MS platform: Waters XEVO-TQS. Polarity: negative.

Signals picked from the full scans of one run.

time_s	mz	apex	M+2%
135	132.337	2.0e6	-
135	147.065	1.9e6	-
135	187.921	1.7e6	-
135	330.713	1.6e6	-
135	332.762	1.5e6	-
135	168.774	1.4e6	-
137	205.659	7.3e6	-
137	234.731	7.2e6	-
137	234.474	6.1e6	-
137	234.282	5.1e6	-
137	205.915	4.8e6	-
137	132.593	3.5e6	-
137	214.624	3.1e6	-
137	132.529	3.0e6	-
137	212.639	3.0e6	-
137	132.913	3.0e6	-
137	237.036	2.9e6	-
137	214.880	2.6e6	-
137	294.792	2.4e6	-
137	212.511	2.4e6	-
137	116.839	2.3e6	-
137	223.653	2.1e6	-
137	296.841	2.1e6	-
137	292.744	2.0e6	-
137	114.982	1.9e6	-
137	260.023	1.9e6	-
137	225.446	1.8e6	-
137	190.034	1.8e6	-
137	114.469	1.7e6	-
137	332.890	1.6e6	-
137	225.830	1.3e6	-
137	115.174	1.1e6	-
139	232.489	7.2e6	-
139	232.425	6.9e6	-
139	514.339	6.2e6	-
139	514.467	6.1e6	-
139	205.403	5.2e6	-
139	159.873	5.0e6	-
139	514.531	4.9e6	-
139	159.681	3.7e6	-
139	514.787	3.3e6	-
139	207.772	3.1e6	-
139	205.275	2.5e6	-
139	233.258	2.4e6	-
139	325.527	2.2e6	-
139	187.857	2.1e6	-
139	134.322	2.1e6	-
139	173.321	1.8e6	-
139	214.368	1.8e6	-
141	232.809	8.4e6	-
141	206.107	5.6e6	-
141	234.346	5.2e6	-
141	203.802	4.7e6	-
141	231.017	4.6e6	-
141	203.866	4.3e6	-
141	236.716	4.3e6	-
141	203.418	3.8e6	-
141	203.482	3.5e6	-
141	236.908	3.3e6	-
141	212.895	3.0e6	-
141	236.331	2.9e6	-
141	207.644	2.7e6	-
141	236.844	2.7e6	-
141	94.489	2.5e6	-
141	223.461	2.2e6	-
141	332.634	2.1e6	-
141	223.397	2.0e6	-
141	218.786	1.6e6	-
141	168.582	1.6e6	-
141	160.257	1.5e6	-
141	116.775	1.3e6	-
141	96.986	1.3e6	-
143	133.041	3.5e6	-
143	134.578	3.1e6	-
143	236.587	3.0e6	-
143	135.154	2.7e6	-
143	212.831	2.5e6	-
143	203.290	2.3e6	-
143	296.777	2.3e6	-
143	189.778	1.6e6	-
143	294.985	1.4e6	-
143	188.113	1.3e6	-
143	123.819	1.2e6	-
145	203.610	4.2e6	-
145	235.115	3.8e6	-
145	206.171	3.6e6	-
145	161.922	3.3e6	-
145	310.800	2.5e6	-
145	204.250	2.1e6	-
145	208.156	2.0e6	-
145	334.747	1.9e6	-
145	223.909	1.9e6	-
145	292.936	1.8e6	-
145	187.985	1.8e6	-
145	297.034	1.7e6	-
145	231.209	1.5e6	-
145	332.954	1.5e6	-
145	297.290	1.4e6	-
145	295.049	1.2e6	-
147	205.979	4.7e6	-
147	234.987	4.7e6	-
147	223.717	2.5e6	-
147	325.463	1.6e6	-
147	221.732	1.4e6	-
147	219.170	1.2e6	-
149	234.410	4.6e6	-
149	134.706	3.8e6	-
149	236.651	3.7e6	-
149	134.450	3.0e6	-
149	235.179	2.8e6	-
149	236.395	2.0e6	-
149	219.042	2.0e6	-
149	236.267	1.9e6	-
149	218.850	1.9e6	-
149	223.525	1.8e6	-
149	221.668	1.8e6	-
149	116.647	1.7e6	-
149	172.424	1.5e6	-
149	116.583	1.4e6	-
151	172.745	4.3e6	-
151	223.845	2.5e6	-
151	218.722	2.0e6	-
151	218.978	1.9e6	-
151	296.649	1.7e6	-
151	296.713	1.4e6	-
151	154.622	1.3e6	-
153	230.824	4.1e6	-
153	173.257	3.4e6	-
153	236.459	2.8e6	-
153	114.726	1.9e6	-
153	189.714	1.7e6	-
153	154.878	1.5e6	-
153	187.793	1.5e6	-
153	213.023	1.4e6	-
155	160.193	3.6e6	-
155	310.992	2.7e6	-
155	282.883	1.7e6	-
155	61.315	1.6e6	-
155	294.536	1.4e6	-
155	297.418	1.3e6	-
157	324.695	2.9e6	-
157	283.331	1.8e6	-
157	278.849	1.7e6	-
157	254.837	1.6e6	-
157	233.322	1.5e6	-
157	168.518	1.0e6	-
159	94.809	5.5e6	-
159	203.546	4.0e6	-
159	203.738	3.6e6	-
159	203.354	2.7e6	-
159	208.092	2.5e6	-
159	234.154	1.7e6	-
159	187.921	1.7e6	-
159	311.312	1.6e6	-
161	237.164	2.3e6	-
161	95.321	1.9e6	-
161	283.267	1.9e6	-
161	136.883	1.7e6	-
161	213.151	1.6e6	-
161	116.711	1.3e6	-
163	320.789	1.5e7	-
163	320.853	1.4e7	-
163	320.661	1.3e7	-
163	60.546	2.7e6	-
163	310.672	1.9e6	-
163	255.221	1.9e6	-
163	219.170	1.4e6	-
165	94.553	4.0e6	-
165	61.571	3.7e6	-
165	218.914	2.4e6	-
165	155.006	1.7e6	-
165	96.858	1.4e6	-
165	297.162	1.4e6	-
165	223.973	1.2e6	-
167	235.243	2.0e6	-
167	136.563	1.9e6	-
167	168.902	1.5e6	-
167	214.944	1.4e6	-
167	297.610	1.4e6	-
167	146.937	1.3e6	-
167	225.702	1.3e6	-
169	294.985	1.8e6	-
169	294.408	1.2e6	-
171	205.595	5.3e6	-
171	294.857	1.8e6	-
171	295.113	1.7e6	-
171	212.511	1.7e6	-
171	161.666	1.4e6	-
171	224.037	1.4e6	-
173	204.122	3.1e6	-
173	219.234	2.0e6	-
173	255.157	1.5e6	-
173	311.184	1.4e6	-
175	94.937	4.3e6	-
175	95.193	4.0e6	-
175	311.376	2.2e6	-
175	137.011	1.8e6	-
175	296.906	1.8e6	-
175	136.435	1.6e6	-
175	224.101	1.5e6	-
